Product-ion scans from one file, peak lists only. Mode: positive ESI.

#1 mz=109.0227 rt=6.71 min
67.055   79, 77.002   133, 77.999   1000, 86.007   99, 87.005   794

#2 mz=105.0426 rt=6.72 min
58.066   77, 60.082   1000, 61.085   42

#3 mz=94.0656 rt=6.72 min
53.039   6, 55.055   7, 67.055   39, 91.055   6, 94.066   1000

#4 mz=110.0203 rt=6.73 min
77.999   1000, 87.005   688

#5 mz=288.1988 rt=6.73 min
55.055   441, 57.071   200, 58.996   294, 67.055   374, 69.070   535, 76.022   311, 81.071   489, 83.086   576, 86.991   217, 87.026   489, 88.022   99, 88.077   100, 89.060   154, 95.086   557, 97.102   297, 101.042   231, 105.001   105, 106.087   117, 109.102   321, 116.053   145, 123.117   101, 184.207   1000, 199.152   104, 242.193   500, 256.004   109, 269.301   112, 271.171   410, 288.198   637

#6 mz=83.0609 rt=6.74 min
55.055   567, 56.050   400, 83.061   1000

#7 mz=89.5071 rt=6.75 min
72.045   1000, 72.081   89, 73.048   30

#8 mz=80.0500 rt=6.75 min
53.039   9, 80.050   1000

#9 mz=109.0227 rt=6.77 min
67.055   37, 77.001   141, 78.000   1000, 86.007   108, 87.005   727

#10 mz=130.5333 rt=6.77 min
84.045   1000, 85.048   43

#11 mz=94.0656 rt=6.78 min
53.039   5, 67.055   25, 94.066   1000

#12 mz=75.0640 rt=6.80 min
58.066   327, 59.073   262, 75.064   1000

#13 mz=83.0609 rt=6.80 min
55.055   368, 56.050   393, 83.061   1000

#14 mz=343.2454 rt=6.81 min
57.070   36, 85.029   939, 86.032   244, 87.033   32, 283.262   185, 284.268   48, 343.244   1000

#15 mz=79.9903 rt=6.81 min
53.039   1000

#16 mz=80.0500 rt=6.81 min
53.039   10, 80.050   1000

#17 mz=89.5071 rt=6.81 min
72.045   1000, 72.081   84

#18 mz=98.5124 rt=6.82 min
55.055   378, 56.050   294, 57.034   332, 57.046   536, 58.066   355, 70.066   1000, 71.061   428, 80.974   532, 81.045   395, 81.070   926, 85.001   299

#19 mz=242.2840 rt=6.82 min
57.070   968, 69.070   31, 71.086   651, 85.101   404, 104.108   123, 242.282   1000

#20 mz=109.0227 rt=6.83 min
67.055   55, 77.002   143, 77.999   1000, 86.007   99, 87.005   745

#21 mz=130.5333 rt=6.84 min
57.070   42, 74.097   41, 84.045   1000, 85.048   42, 103.054   30

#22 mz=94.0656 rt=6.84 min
67.055   22, 94.066   1000

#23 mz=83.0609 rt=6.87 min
55.055   356, 56.050   293, 59.924   60, 83.061   1000

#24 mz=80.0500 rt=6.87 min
53.039   11, 80.050   1000

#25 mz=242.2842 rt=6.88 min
57.070   1000, 71.086   668, 85.102   423, 87.045   81, 103.039   71, 104.108   140, 242.282   898

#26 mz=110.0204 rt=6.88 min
77.999   1000, 87.005   754

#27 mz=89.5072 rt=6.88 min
72.045   1000, 72.081   80

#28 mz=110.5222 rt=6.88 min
68.994   33, 72.938   33, 77.999   1000, 87.005   853, 88.005   46

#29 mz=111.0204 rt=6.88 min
68.994   30, 72.937   41, 77.999   1000, 87.004   931, 88.004   119, 90.008   47

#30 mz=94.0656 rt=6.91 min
67.055   16, 94.066   1000

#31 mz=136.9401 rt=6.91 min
81.070   256, 94.041   721, 95.086   268, 110.035   1000, 119.036   972

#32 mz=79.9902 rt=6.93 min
53.039   1000

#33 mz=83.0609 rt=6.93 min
55.055   317, 56.050   202, 83.061   1000

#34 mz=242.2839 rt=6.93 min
57.071   1000, 71.086   672, 85.102   409, 104.108   147, 242.283   937

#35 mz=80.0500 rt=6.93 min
53.039   9, 80.050   1000

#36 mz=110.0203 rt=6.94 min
77.999   1000, 87.005   773

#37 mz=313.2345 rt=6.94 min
57.071   12, 71.086   8, 85.102   6, 95.086   6, 313.233   1000

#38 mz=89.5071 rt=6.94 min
72.045   1000, 72.081   90, 73.048   32

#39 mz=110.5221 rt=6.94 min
68.994   31, 77.999   1000, 87.005   799, 88.004   36

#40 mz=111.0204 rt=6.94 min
72.937   44, 77.999   1000, 87.005   937, 88.004   132, 90.009   62

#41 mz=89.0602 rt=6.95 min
72.045   1000, 72.081   48, 89.061   100

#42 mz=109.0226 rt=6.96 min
67.055   34, 77.002   96, 78.000   1000, 80.050   63, 86.007   93, 87.005   961

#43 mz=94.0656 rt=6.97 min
67.055   12, 94.066   1000

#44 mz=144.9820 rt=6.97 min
60.082   67, 62.930   38, 87.045   1000, 121.967   188, 144.982   42

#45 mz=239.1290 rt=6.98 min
89.061   1000, 133.086   237

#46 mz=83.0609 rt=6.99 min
55.055   811, 56.050   249, 67.043   85, 83.061   1000

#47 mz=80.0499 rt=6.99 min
53.039   8, 80.050   1000

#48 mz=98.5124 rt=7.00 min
57.046   118, 57.071   1000, 81.045   118, 81.070   158

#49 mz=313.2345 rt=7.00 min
57.071   17, 71.086   8, 88.076   14, 102.092   8, 313.233   1000

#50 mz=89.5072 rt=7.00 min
72.045   1000, 72.081   186, 73.048   31

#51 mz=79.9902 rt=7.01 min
53.039   1000

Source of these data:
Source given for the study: Rattus norvegicus
Acquired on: Thermo Q Exactive HF-X Orbitrap
Sample: method: positive ion mode, reversed phase HSS T3; chromatography: Reversed phase; ACQUITY UPLC HSS T3 (100 x 2.1mm,1.8um); material: Rat H9C2 cell line
Data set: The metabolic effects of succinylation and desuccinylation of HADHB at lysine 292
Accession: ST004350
